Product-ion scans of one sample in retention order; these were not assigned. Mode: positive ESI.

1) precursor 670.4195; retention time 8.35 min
pk 283.2510 12, pk 284.2572 3, pk 311.2854 13, pk 344.2325 6, pk 380.2104 100, pk 381.2142 26, pk 382.2071 36, pk 383.2106 5, pk 416.1877 39, pk 417.1910 11, pk 418.1844 28, pk 419.1917 6, pk 420.1823 3, pk 585.5543 3, pk 634.4418 3, pk 635.4422 3, pk 638.3926 9, pk 667.5538 6, pk 667.6058 4, pk 668.5641 9, pk 668.6321 12, pk 670.4207 13

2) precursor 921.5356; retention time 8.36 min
pk 565.1936 4, pk 566.2028 3, pk 582.2026 4, pk 583.2080 8, pk 591.2609 7, pk 593.1909 9, pk 607.2595 3, pk 625.2189 100, pk 626.2191 39, pk 627.2191 43, pk 628.2192 10, pk 641.2960 4, pk 642.2273 11, pk 643.2312 82, pk 644.2344 28, pk 645.2315 29, pk 646.2324 12, pk 903.5196 9, pk 904.5145 6, pk 905.5290 5, pk 919.5658 11, pk 921.5381 24

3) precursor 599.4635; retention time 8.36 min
pk 105.0418 8, pk 116.0249 4, pk 121.0407 4, pk 135.0957 5, pk 165.1039 11, pk 167.1238 4, pk 205.1393 6, pk 224.1496 14, pk 228.1492 4, pk 237.0982 4, pk 387.2823 19, pk 388.2840 7, pk 475.4052 13, pk 596.4057 5, pk 596.5027 15, pk 596.6058 23, pk 597.3201 6, pk 597.4243 4, pk 597.4867 19, pk 597.6150 9, pk 599.4636 100

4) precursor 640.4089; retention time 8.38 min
pk 105.0420 3, pk 158.0963 4, pk 216.0845 3, pk 255.2166 3, pk 283.2501 5, pk 562.4189 3, pk 568.4512 4, pk 569.4629 2, pk 604.4315 100, pk 605.4351 39, pk 606.4286 34, pk 607.4312 11, pk 608.4333 2, pk 637.4962 3, pk 637.5364 4, pk 637.5823 4, pk 638.5593 11, pk 638.6621 3, pk 640.4086 44

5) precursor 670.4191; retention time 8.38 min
pk 283.2485 13, pk 284.2551 4, pk 311.2840 15, pk 312.2889 3, pk 344.2321 4, pk 380.2100 100, pk 381.2135 26, pk 382.2084 36, pk 383.2122 7, pk 398.2192 3, pk 416.1865 40, pk 417.1919 12, pk 418.1844 29, pk 419.1870 6, pk 434.2017 3, pk 634.4407 6, pk 638.3940 8, pk 667.5425 6, pk 667.6031 5, pk 668.5685 7, pk 668.6281 12, pk 670.4165 13

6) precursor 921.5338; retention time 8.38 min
pk 224.1482 5, pk 565.1941 4, pk 583.2081 7, pk 584.2203 4, pk 591.2619 7, pk 593.1942 5, pk 607.2507 3, pk 625.2202 100, pk 626.2247 41, pk 627.2211 41, pk 628.2225 12, pk 642.2292 11, pk 643.2327 79, pk 644.2300 34, pk 645.2325 29, pk 646.2358 9, pk 903.5233 13, pk 904.5332 8, pk 905.5170 5, pk 906.5218 4, pk 919.5738 8, pk 921.5322 29

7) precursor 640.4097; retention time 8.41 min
pk 105.0425 3, pk 158.0956 5, pk 216.0852 2, pk 217.0890 2, pk 255.2177 3, pk 283.2503 8, pk 380.2099 2, pk 568.4536 4, pk 604.4308 100, pk 605.4352 45, pk 606.4307 38, pk 607.4310 9, pk 608.4310 3, pk 637.5444 5, pk 638.5488 13, pk 640.4083 42

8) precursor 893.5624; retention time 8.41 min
pk 538.2311 2, pk 539.2394 100, pk 540.2426 37, pk 541.2505 5, pk 583.2279 3, pk 610.2735 3, pk 611.2795 3, pk 612.2691 2, pk 614.2503 4, pk 615.2572 22, pk 616.2642 10, pk 889.5470 2, pk 889.5804 2, pk 890.5787 3, pk 893.5625 26

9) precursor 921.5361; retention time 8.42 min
pk 224.1488 5, pk 565.1990 4, pk 583.2101 9, pk 591.2610 13, pk 592.2715 5, pk 593.1990 8, pk 625.2200 100, pk 626.2238 39, pk 627.2179 32, pk 628.2224 14, pk 629.2327 4, pk 641.2919 5, pk 642.2223 12, pk 643.2313 77, pk 644.2303 30, pk 645.2324 34, pk 646.2348 12, pk 903.5153 8, pk 904.5178 5, pk 905.5156 5, pk 919.5701 9, pk 921.5350 22

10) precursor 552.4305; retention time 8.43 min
pk 105.0414 22, pk 119.0591 33, pk 121.0751 23, pk 133.0772 25, pk 135.0563 18, pk 145.0784 21, pk 147.0939 29, pk 157.0786 36, pk 159.0940 19, pk 165.1057 18, pk 171.0963 19, pk 175.1274 23, pk 177.1426 21, pk 183.0967 18, pk 185.1125 18, pk 197.1141 19, pk 205.1411 83, pk 336.2354 32, pk 459.3589 56, pk 460.3590 26, pk 472.3664 29, pk 550.6272 100

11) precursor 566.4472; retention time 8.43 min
pk 105.0417 37, pk 119.0589 40, pk 121.0746 42, pk 123.0916 26, pk 133.0771 29, pk 143.0620 27, pk 145.0775 49, pk 147.0934 32, pk 153.1034 33, pk 157.0797 36, pk 159.0940 29, pk 171.0947 42, pk 173.1113 32, pk 183.0963 31, pk 185.1119 25, pk 197.1141 27, pk 199.1299 24, pk 205.1418 44, pk 211.1302 26, pk 563.5380 100, pk 564.5390 54, pk 564.5990 29

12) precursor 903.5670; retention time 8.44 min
pk 460.2207 9, pk 492.2454 10, pk 519.2355 11, pk 520.2446 33, pk 521.2441 17, pk 567.2161 16, pk 575.2643 22, pk 576.2722 9, pk 591.2611 10, pk 595.2564 11, pk 606.2831 42, pk 607.2863 14, pk 626.2283 22, pk 627.2369 100, pk 628.2392 33, pk 629.2377 32, pk 649.3033 10, pk 661.3040 23, pk 662.3098 10, pk 885.5580 13, pk 886.5587 13, pk 903.5661 85

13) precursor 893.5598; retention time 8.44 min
pk 224.1467 5, pk 538.2288 3, pk 539.2412 100, pk 540.2424 40, pk 541.2463 6, pk 583.2311 4, pk 611.2712 2, pk 614.2507 2, pk 615.2557 21, pk 616.2579 8, pk 617.2651 2, pk 893.5568 27

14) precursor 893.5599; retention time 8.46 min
pk 224.1476 5, pk 539.2401 100, pk 540.2438 34, pk 541.2455 7, pk 583.2300 4, pk 614.2495 4, pk 615.2574 23, pk 616.2566 9, pk 889.5739 3, pk 890.5804 2, pk 893.5610 32

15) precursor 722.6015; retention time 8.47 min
pk 104.0333 12, pk 105.0421 15, pk 420.2040 19, pk 421.2104 8, pk 422.2134 9, pk 456.1864 8, pk 458.1912 8, pk 670.4805 47, pk 671.4806 16, pk 672.4788 8, pk 685.4401 9, pk 686.4623 7, pk 688.4929 34, pk 689.4929 16, pk 690.4938 10, pk 706.4566 14, pk 707.4553 6, pk 708.4511 10, pk 719.6499 29, pk 720.5950 11, pk 720.6637 26, pk 722.6010 100

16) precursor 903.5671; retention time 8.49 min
pk 460.2225 9, pk 519.2340 9, pk 520.2443 28, pk 521.2473 9, pk 567.2134 22, pk 568.2206 10, pk 569.2170 7, pk 575.2641 21, pk 591.2618 12, pk 595.2542 8, pk 606.2849 30, pk 607.2833 9, pk 626.2286 18, pk 627.2371 100, pk 628.2402 33, pk 629.2335 23, pk 649.3043 10, pk 661.3037 20, pk 662.3101 9, pk 885.5478 8, pk 886.5641 11, pk 903.5665 63

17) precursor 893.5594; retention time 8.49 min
pk 224.1478 3, pk 538.2313 3, pk 539.2391 100, pk 540.2416 41, pk 541.2439 6, pk 583.2258 4, pk 611.2509 2, pk 614.2487 4, pk 615.2592 31, pk 616.2579 11, pk 889.5727 3, pk 893.5609 27

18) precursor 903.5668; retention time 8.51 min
pk 515.2397 7, pk 519.2354 9, pk 520.2450 22, pk 521.2471 8, pk 567.2159 34, pk 568.2178 14, pk 569.2172 8, pk 575.2636 18, pk 591.2621 15, pk 593.2734 7, pk 606.2827 25, pk 607.2862 10, pk 626.2277 24, pk 627.2368 100, pk 628.2364 40, pk 629.2358 28, pk 649.3052 10, pk 661.3020 21, pk 662.3050 11, pk 885.5247 7, pk 886.5532 10, pk 903.5651 55

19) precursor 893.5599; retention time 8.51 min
pk 224.1498 6, pk 538.2333 3, pk 539.2402 100, pk 540.2437 37, pk 541.2450 8, pk 583.2345 3, pk 614.2477 4, pk 615.2578 20, pk 616.2620 10, pk 889.5714 2, pk 893.5596 29

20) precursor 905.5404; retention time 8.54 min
pk 515.2436 5, pk 519.2374 6, pk 520.2442 15, pk 567.2154 38, pk 568.2191 11, pk 569.2125 13, pk 575.2623 17, pk 591.2597 8, pk 606.2847 13, pk 607.2881 7, pk 626.2307 24, pk 627.2355 100, pk 628.2372 38, pk 629.2354 33, pk 630.2388 8, pk 649.3016 9, pk 661.3034 18, pk 662.3038 11, pk 885.5289 7, pk 886.5607 9, pk 903.5681 41, pk 905.5401 52

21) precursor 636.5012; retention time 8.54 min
pk 105.0415 24, pk 126.0294 6, pk 186.0704 8, pk 188.0871 19, pk 216.0848 62, pk 217.0853 12, pk 224.1484 8, pk 239.0733 36, pk 283.2529 8, pk 354.1999 9, pk 366.1794 25, pk 406.3252 6, pk 479.2674 19, pk 496.3755 10, pk 604.4319 100, pk 605.4338 17, pk 633.4793 8, pk 633.5920 20, pk 634.4033 68, pk 634.5068 9, pk 634.6115 24, pk 636.4983 8

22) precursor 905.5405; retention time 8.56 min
pk 515.2443 5, pk 519.2368 5, pk 520.2451 16, pk 567.2149 44, pk 568.2164 12, pk 569.2126 16, pk 575.2650 17, pk 576.2661 7, pk 591.2589 8, pk 592.2625 5, pk 606.2835 14, pk 607.2841 7, pk 626.2300 27, pk 627.2374 100, pk 628.2385 38, pk 629.2360 36, pk 630.2380 13, pk 649.3041 7, pk 661.3039 16, pk 662.3088 8, pk 903.5671 31, pk 905.5400 59

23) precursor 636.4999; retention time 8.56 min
pk 105.0413 24, pk 111.0894 8, pk 188.0883 11, pk 216.0848 54, pk 217.0865 6, pk 224.1496 13, pk 239.0737 43, pk 283.2514 8, pk 354.1938 8, pk 366.1802 39, pk 479.2686 22, pk 496.3811 9, pk 498.3855 7, pk 593.2744 8, pk 604.4302 100, pk 605.4327 18, pk 633.4833 9, pk 633.5768 17, pk 633.6063 20, pk 634.4036 74, pk 634.4894 7, pk 634.6022 38

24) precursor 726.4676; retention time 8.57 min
pk 105.0405 20, pk 420.2042 37, pk 422.2119 14, pk 458.1852 13, pk 670.4812 87, pk 671.4871 45, pk 672.4841 40, pk 673.4797 15, pk 685.4434 14, pk 688.4893 80, pk 689.4917 38, pk 690.4886 31, pk 691.4877 12, pk 706.4575 24, pk 707.4610 16, pk 708.4523 21, pk 709.4559 11, pk 722.6054 17, pk 723.6049 99, pk 724.4655 82, pk 724.6025 100, pk 726.4666 79

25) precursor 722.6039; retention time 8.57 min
pk 104.0340 6, pk 105.0409 16, pk 380.1748 6, pk 380.2066 5, pk 420.2051 20, pk 456.1844 6, pk 600.5244 5, pk 602.5205 6, pk 670.4794 30, pk 671.4871 18, pk 672.4769 11, pk 685.4421 7, pk 688.4901 39, pk 689.4865 13, pk 690.4806 8, pk 706.4567 18, pk 708.4525 7, pk 719.5635 7, pk 719.6544 25, pk 720.5933 11, pk 720.6636 21, pk 722.6012 100

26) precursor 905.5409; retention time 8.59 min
pk 515.2425 4, pk 520.2413 6, pk 567.2140 42, pk 568.2172 15, pk 569.2142 16, pk 570.2169 5, pk 575.2615 11, pk 576.2682 4, pk 591.2609 6, pk 592.2678 3, pk 606.2830 6, pk 626.2285 29, pk 627.2370 100, pk 628.2382 42, pk 629.2343 32, pk 630.2363 11, pk 649.3022 3, pk 661.3039 15, pk 662.3077 7, pk 885.5224 4, pk 903.5673 13, pk 905.5386 58

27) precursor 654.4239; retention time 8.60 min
pk 105.0410 6, pk 283.2501 6, pk 311.2874 3, pk 344.3218 4, pk 380.1755 4, pk 386.0512 3, pk 571.5419 3, pk 576.4376 3, pk 582.4705 6, pk 583.4780 3, pk 618.4470 100, pk 619.4506 45, pk 620.4450 38, pk 621.4465 13, pk 622.4475 4, pk 651.3561 3, pk 651.5458 7, pk 651.5882 8, pk 652.3588 9, pk 652.5692 17, pk 652.6373 9, pk 654.4227 53

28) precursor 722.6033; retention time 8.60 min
pk 104.0338 7, pk 105.0409 8, pk 380.1670 7, pk 420.2059 14, pk 421.2097 4, pk 456.1887 5, pk 600.5236 6, pk 670.4797 33, pk 671.4801 10, pk 672.4733 11, pk 688.4899 30, pk 689.4935 13, pk 690.4918 11, pk 706.4547 13, pk 707.4565 4, pk 708.4584 6, pk 718.6524 5, pk 719.4767 4, pk 719.5962 5, pk 719.6532 26, pk 720.6588 20, pk 722.6021 100

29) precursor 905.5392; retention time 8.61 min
pk 515.2411 2, pk 567.2153 43, pk 568.2167 18, pk 569.2149 16, pk 570.2161 5, pk 575.2640 8, pk 576.2698 3, pk 591.2607 5, pk 592.2648 4, pk 626.2300 32, pk 627.2370 100, pk 628.2377 45, pk 629.2360 36, pk 630.2367 11, pk 649.3048 2, pk 661.3041 12, pk 662.3065 5, pk 885.5269 2, pk 903.5653 9, pk 905.5401 63

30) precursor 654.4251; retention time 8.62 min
pk 105.0415 2, pk 283.2508 3, pk 311.2864 3, pk 380.1692 3, pk 386.0527 3, pk 582.4694 6, pk 583.4744 3, pk 616.4289 2, pk 617.4293 2, pk 618.4480 100, pk 619.4505 43, pk 620.4459 38, pk 621.4475 14, pk 622.4492 4, pk 651.3611 2, pk 651.5551 4, pk 651.5954 4, pk 652.3581 7, pk 652.5750 14, pk 654.4240 47

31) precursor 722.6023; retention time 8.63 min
pk 104.0329 7, pk 105.0416 10, pk 420.2088 18, pk 421.2082 4, pk 422.2164 4, pk 456.1848 4, pk 599.5772 6, pk 600.5317 5, pk 670.4808 30, pk 671.4843 15, pk 672.4810 10, pk 685.4451 6, pk 688.4921 27, pk 689.4938 14, pk 690.4891 7, pk 706.4639 11, pk 707.4603 5, pk 708.4551 7, pk 719.6536 21, pk 720.5425 4, pk 720.6558 21, pk 722.6038 100

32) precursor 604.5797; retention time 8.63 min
pk 105.0413 13, pk 137.1106 3, pk 159.0948 3, pk 268.2502 2, pk 310.3331 2, pk 324.3104 2, pk 340.1045 3, pk 380.3247 2, pk 380.3846 3, pk 382.2251 2, pk 410.1844 2, pk 514.4005 2, pk 528.5204 2, pk 586.5845 2, pk 601.5161 6, pk 601.5541 10, pk 601.5930 9, pk 601.6342 8, pk 602.4162 3, pk 602.4856 6, pk 602.5796 35, pk 604.5812 100

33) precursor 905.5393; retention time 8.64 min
pk 515.2408 3, pk 520.2423 2, pk 567.2149 43, pk 568.2188 17, pk 569.2153 15, pk 570.2161 4, pk 575.2654 8, pk 576.2679 3, pk 591.2574 4, pk 592.2646 3, pk 626.2298 27, pk 627.2372 100, pk 628.2385 39, pk 629.2361 31, pk 630.2385 10, pk 661.3034 14, pk 662.3066 5, pk 667.3168 3, pk 903.5695 9, pk 905.5386 55

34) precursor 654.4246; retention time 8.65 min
pk 105.0412 4, pk 283.2523 3, pk 380.1758 4, pk 386.0524 3, pk 582.4674 3, pk 618.4467 100, pk 619.4484 41, pk 620.4476 40, pk 621.4455 10, pk 622.4498 3, pk 651.3580 2, pk 651.5573 4, pk 651.5787 4, pk 651.6252 4, pk 652.3558 5, pk 652.5743 12, pk 654.4244 44

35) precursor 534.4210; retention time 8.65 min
pk 95.0557 35, pk 105.0410 39, pk 107.0569 34, pk 119.0592 64, pk 121.0742 68, pk 133.0753 100, pk 143.0617 33, pk 145.0776 73, pk 146.0838 33, pk 147.0939 68, pk 157.0789 85, pk 159.0947 51, pk 161.1095 42, pk 183.0957 36, pk 187.1308 44, pk 195.0970 34, pk 197.1133 60, pk 199.1292 32, pk 209.1156 85, pk 223.1307 40, pk 261.1490 31, pk 263.1685 31

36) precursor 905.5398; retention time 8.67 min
pk 515.2426 3, pk 567.2143 43, pk 568.2174 16, pk 569.2137 15, pk 570.2169 4, pk 575.2648 9, pk 576.2676 3, pk 591.2593 8, pk 592.2673 2, pk 593.2714 2, pk 626.2292 30, pk 627.2369 100, pk 628.2385 40, pk 629.2343 32, pk 630.2358 8, pk 661.3031 11, pk 662.3057 5, pk 903.5687 8, pk 905.5388 57

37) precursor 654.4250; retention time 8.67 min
pk 380.1749 3, pk 582.4749 5, pk 583.4736 2, pk 618.4478 100, pk 619.4490 49, pk 620.4453 40, pk 621.4464 11, pk 622.4444 4, pk 651.5828 4, pk 652.3528 5, pk 652.5112 3, pk 652.5746 11, pk 654.4245 42

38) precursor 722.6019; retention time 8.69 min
pk 104.0348 10, pk 105.0425 17, pk 380.1755 7, pk 420.2096 11, pk 456.1841 4, pk 458.1965 4, pk 600.5345 5, pk 670.4778 29, pk 671.4814 13, pk 672.4736 8, pk 685.4312 5, pk 688.4900 28, pk 689.4955 9, pk 690.4937 6, pk 706.4565 12, pk 708.4561 4, pk 719.5403 5, pk 719.6572 29, pk 720.5023 5, pk 720.5961 10, pk 720.6663 24, pk 722.6005 100

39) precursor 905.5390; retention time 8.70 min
pk 567.2150 42, pk 568.2198 13, pk 569.2134 13, pk 570.2180 4, pk 575.2614 4, pk 591.2593 8, pk 592.2651 4, pk 606.2828 2, pk 626.2288 30, pk 627.2361 100, pk 628.2392 40, pk 629.2358 35, pk 630.2365 10, pk 661.3034 6, pk 662.3066 3, pk 903.5683 6, pk 905.5395 59

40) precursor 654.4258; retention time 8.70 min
pk 283.2500 2, pk 380.1741 2, pk 576.4364 2, pk 582.4724 4, pk 616.4315 2, pk 618.4473 100, pk 619.4492 43, pk 620.4468 35, pk 621.4500 10, pk 622.4496 2, pk 651.5529 2, pk 651.6014 4, pk 651.6576 2, pk 652.4988 2, pk 652.5681 8, pk 654.4229 44

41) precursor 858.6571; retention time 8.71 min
pk 224.1483 5, pk 262.1298 9, pk 263.1272 2, pk 370.1434 2, pk 376.2020 6, pk 463.3387 2, pk 474.2918 1, pk 503.3033 5, pk 504.3008 2, pk 590.4337 2, pk 616.3925 6, pk 617.4079 2, pk 618.4698 4, pk 619.4722 4, pk 651.3188 2, pk 703.5206 2, pk 704.5424 2, pk 705.5333 1, pk 745.5714 2, pk 746.5846 2, pk 856.6489 7, pk 858.6577 100

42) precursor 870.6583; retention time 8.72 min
pk 262.1273 5, pk 366.1808 2, pk 376.2003 3, pk 503.3055 3, pk 533.2535 15, pk 534.2574 7, pk 592.2682 29, pk 593.2753 100, pk 594.2795 35, pk 595.2833 6, pk 616.3945 3, pk 630.4690 3, pk 870.6588 65

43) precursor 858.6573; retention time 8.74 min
pk 224.1476 3, pk 262.1287 5, pk 263.1357 2, pk 349.2536 1, pk 376.2006 4, pk 377.2372 1, pk 463.3337 1, pk 503.3047 4, pk 504.3101 1, pk 504.3931 1, pk 590.4405 1, pk 616.3969 5, pk 617.3885 1, pk 618.4653 2, pk 619.4716 1, pk 651.3267 1, pk 703.5439 1, pk 745.5750 3, pk 746.5743 2, pk 856.5242 1, pk 856.6381 4, pk 858.6572 100

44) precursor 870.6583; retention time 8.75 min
pk 224.1470 2, pk 262.1276 6, pk 376.2008 4, pk 503.3055 3, pk 533.2513 16, pk 534.2562 6, pk 592.2686 27, pk 593.2747 100, pk 594.2783 35, pk 595.2822 6, pk 616.3922 5, pk 630.4742 3, pk 757.5728 2, pk 867.5482 2, pk 870.6580 69

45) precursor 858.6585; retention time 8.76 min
pk 224.1492 3, pk 252.1060 1, pk 262.1284 10, pk 263.1304 1, pk 349.2689 1, pk 376.2039 6, pk 377.2116 1, pk 463.3346 1, pk 474.2925 1, pk 503.3073 4, pk 504.3088 1, pk 504.3992 1, pk 590.4338 2, pk 616.3923 10, pk 617.3958 3, pk 618.4706 4, pk 619.4797 1, pk 703.5305 2, pk 745.5728 3, pk 746.5784 2, pk 856.6407 2, pk 858.6593 100

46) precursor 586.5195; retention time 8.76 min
pk 123.0912 3, pk 137.0338 7, pk 140.0828 2, pk 147.0955 4, pk 151.0531 4, pk 161.1145 3, pk 165.1062 23, pk 166.1087 4, pk 191.0868 5, pk 207.1205 100, pk 208.1226 19, pk 276.2208 39, pk 277.2227 8, pk 304.2148 16, pk 305.2216 4, pk 378.3637 2, pk 568.5112 3, pk 583.3825 2, pk 583.5925 5, pk 584.4764 3, pk 584.6102 52, pk 586.5181 26

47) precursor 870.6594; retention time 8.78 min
pk 262.1286 5, pk 376.2044 3, pk 503.3086 3, pk 533.2519 16, pk 534.2541 5, pk 592.2674 28, pk 593.2748 100, pk 594.2791 36, pk 595.2803 7, pk 616.3920 4, pk 630.4717 2, pk 867.5501 3, pk 870.6592 65

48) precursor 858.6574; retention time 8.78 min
pk 224.1503 2, pk 262.1283 10, pk 263.1295 1, pk 349.2565 1, pk 376.2019 4, pk 377.2029 2, pk 463.3346 1, pk 503.3074 4, pk 504.3109 1, pk 504.3986 2, pk 505.4004 1, pk 590.4323 1, pk 616.3917 5, pk 617.3959 3, pk 618.3936 1, pk 618.4732 3, pk 619.4791 1, pk 703.5228 1, pk 745.5750 3, pk 746.5828 1, pk 856.6545 1, pk 858.6578 100

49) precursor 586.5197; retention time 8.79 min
pk 109.0740 2, pk 137.0355 7, pk 147.0927 3, pk 151.0512 4, pk 165.1053 21, pk 189.1075 5, pk 191.0886 5, pk 207.1206 100, pk 208.1232 14, pk 209.1249 3, pk 217.1417 3, pk 248.1550 3, pk 276.2184 37, pk 277.2226 6, pk 304.2170 20, pk 378.3710 3, pk 568.5085 2, pk 583.4880 3, pk 583.5984 4, pk 584.4924 5, pk 584.6112 33, pk 586.5206 28

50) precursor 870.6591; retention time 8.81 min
pk 262.1274 5, pk 376.2019 3, pk 503.3064 2, pk 533.2532 14, pk 534.2563 4, pk 592.2684 27, pk 593.2753 100, pk 594.2784 38, pk 595.2797 7, pk 616.3936 2, pk 630.4704 3, pk 870.6591 53

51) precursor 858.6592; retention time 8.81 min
pk 224.1481 2, pk 246.1306 1, pk 262.1269 9, pk 263.1308 1, pk 349.2605 1, pk 376.2032 5, pk 377.2124 1, pk 463.3369 1, pk 464.3352 1, pk 503.3056 5, pk 504.3070 1, pk 504.3953 1, pk 590.4395 1, pk 591.4437 1, pk 616.3884 6, pk 617.3948 3, pk 618.4708 5, pk 619.4693 1, pk 703.5177 1, pk 745.5714 2, pk 746.5786 1, pk 858.6582 100

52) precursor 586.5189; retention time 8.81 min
pk 119.0596 2, pk 121.0763 4, pk 137.0350 7, pk 147.0914 2, pk 151.0540 2, pk 165.1060 21, pk 166.1080 4, pk 189.1082 6, pk 191.0859 4, pk 207.1201 100, pk 208.1228 15, pk 276.2195 38, pk 277.2222 7, pk 304.2166 16, pk 305.2199 4, pk 360.3579 3, pk 378.3704 3, pk 420.3764 3, pk 568.5071 4, pk 583.5993 6, pk 584.6118 33, pk 586.5193 26

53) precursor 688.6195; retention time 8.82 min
pk 155.0279 2, pk 168.0371 3, pk 330.3040 3, pk 406.3216 2, pk 599.5748 2, pk 600.5273 3, pk 601.5331 2, pk 602.5233 1, pk 616.4285 2, pk 618.4246 1, pk 652.4102 24, pk 653.4139 8, pk 654.4053 12, pk 655.4067 5, pk 656.4189 2, pk 685.4377 9, pk 685.6131 4, pk 685.6674 15, pk 686.4387 7, pk 686.6074 11, pk 686.6807 11, pk 688.6198 100

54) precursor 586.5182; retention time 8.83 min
pk 121.0759 2, pk 123.0891 3, pk 137.0358 9, pk 147.0934 3, pk 151.0524 4, pk 165.1061 23, pk 189.1085 3, pk 191.0882 6, pk 207.1201 100, pk 208.1232 16, pk 209.1282 2, pk 276.2195 36, pk 277.2226 8, pk 304.2162 15, pk 305.2198 4, pk 306.2336 2, pk 378.3675 5, pk 380.3782 2, pk 568.5072 3, pk 583.5960 3, pk 584.6116 24, pk 586.5203 26

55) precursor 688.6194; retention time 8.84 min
pk 155.0270 2, pk 330.3057 3, pk 406.3239 2, pk 407.3195 2, pk 571.5410 2, pk 599.5704 3, pk 600.5280 3, pk 601.5208 3, pk 602.5283 2, pk 616.4315 4, pk 619.5472 2, pk 652.4080 22, pk 653.4111 8, pk 654.4056 16, pk 655.4111 6, pk 685.4411 10, pk 685.6628 12, pk 686.4431 6, pk 686.5281 2, pk 686.6090 10, pk 686.6754 13, pk 688.6185 100

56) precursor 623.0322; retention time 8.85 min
pk 289.9323 6, pk 331.9440 9, pk 351.9492 6, pk 379.1690 11, pk 380.1708 4, pk 393.9637 16, pk 413.9735 8, pk 415.9660 12, pk 455.9813 14, pk 457.9817 6, pk 475.9872 15, pk 477.9862 30, pk 540.0051 84, pk 541.0061 11, pk 558.0170 24, pk 619.3571 6, pk 619.5983 25, pk 620.3573 8, pk 620.5189 12, pk 620.6124 66, pk 621.5038 6, pk 623.0320 100

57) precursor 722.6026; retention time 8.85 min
pk 104.0333 8, pk 105.0422 12, pk 380.1685 3, pk 420.2056 11, pk 422.2148 4, pk 599.5751 5, pk 600.5261 4, pk 601.5210 4, pk 602.5302 4, pk 670.4774 15, pk 671.4871 5, pk 672.4840 4, pk 685.4391 8, pk 688.4847 8, pk 689.4908 3, pk 706.4590 5, pk 719.4771 4, pk 719.5735 4, pk 719.6566 20, pk 720.5704 7, pk 720.6666 17, pk 722.6041 100

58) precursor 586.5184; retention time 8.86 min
pk 83.0544 2, pk 137.0354 8, pk 140.0827 2, pk 147.0927 3, pk 151.0539 4, pk 165.1068 24, pk 166.1076 3, pk 189.1073 4, pk 191.0869 8, pk 207.1202 100, pk 208.1226 14, pk 276.2195 37, pk 277.2234 10, pk 304.2179 13, pk 305.2215 5, pk 378.3595 3, pk 380.3810 3, pk 568.5049 3, pk 583.6005 3, pk 584.4958 3, pk 584.6105 25, pk 586.5178 26

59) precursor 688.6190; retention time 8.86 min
pk 155.0264 2, pk 168.0365 2, pk 322.2979 2, pk 330.3035 4, pk 380.2087 2, pk 406.3192 2, pk 599.5741 3, pk 600.5256 3, pk 601.5215 2, pk 616.4344 2, pk 618.5454 2, pk 652.4100 22, pk 653.4119 8, pk 654.4044 14, pk 655.4110 6, pk 685.4395 9, pk 685.5820 3, pk 685.6687 15, pk 686.4406 7, pk 686.6127 10, pk 686.6758 14, pk 688.6198 100

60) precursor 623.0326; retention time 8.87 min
pk 289.9293 6, pk 291.9217 6, pk 331.9420 12, pk 351.9469 6, pk 353.9493 6, pk 379.1671 6, pk 393.9616 15, pk 395.9570 5, pk 413.9673 13, pk 415.9654 10, pk 455.9832 17, pk 475.9879 19, pk 477.9854 29, pk 478.9834 6, pk 540.0035 97, pk 541.0037 7, pk 558.0168 21, pk 619.5994 16, pk 620.3610 16, pk 620.5185 12, pk 620.6101 65, pk 623.0314 100

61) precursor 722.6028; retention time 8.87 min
pk 104.0319 4, pk 105.0406 10, pk 420.2080 10, pk 599.5838 4, pk 600.5262 4, pk 670.4739 11, pk 671.4802 5, pk 672.4855 6, pk 685.4449 5, pk 688.4877 11, pk 689.4987 3, pk 690.4850 3, pk 706.4565 6, pk 707.4587 3, pk 708.4590 4, pk 718.6555 3, pk 719.4685 3, pk 719.5713 3, pk 719.6550 19, pk 720.4948 3, pk 720.6663 16, pk 722.6021 100

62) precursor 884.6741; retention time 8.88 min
pk 224.1472 3, pk 262.1275 6, pk 376.2053 4, pk 487.2427 3, pk 503.2969 3, pk 504.3094 2, pk 515.2432 9, pk 547.2752 5, pk 575.2631 32, pk 576.2702 12, pk 591.2573 6, pk 592.2633 3, pk 608.2665 3, pk 609.2673 13, pk 610.2703 5, pk 611.2455 4, pk 616.3968 5, pk 617.4099 4, pk 644.4825 3, pk 651.3201 4, pk 869.5656 4, pk 884.6750 100

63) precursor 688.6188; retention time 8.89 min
pk 330.3061 2, pk 378.2792 2, pk 422.3422 2, pk 599.5719 3, pk 600.5312 2, pk 601.5222 3, pk 602.5258 2, pk 616.4381 3, pk 618.5390 3, pk 652.4103 19, pk 653.4147 7, pk 654.4061 12, pk 655.4139 5, pk 656.4125 2, pk 685.4374 10, pk 685.5515 2, pk 685.6078 3, pk 685.6731 12, pk 686.4394 5, pk 686.6161 9, pk 686.6764 10, pk 688.6195 100

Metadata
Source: Moorena bouillonii
MS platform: impact HD
Sample: setting: Guam; material: cyanobacterial biomass; latitude and longitude as deposited: 13.44 N, 144.63 E; shrimp association: shrimp; extract: dichloromethane-methanol (2:1)
Dataset: Moorena bouillonii extracts
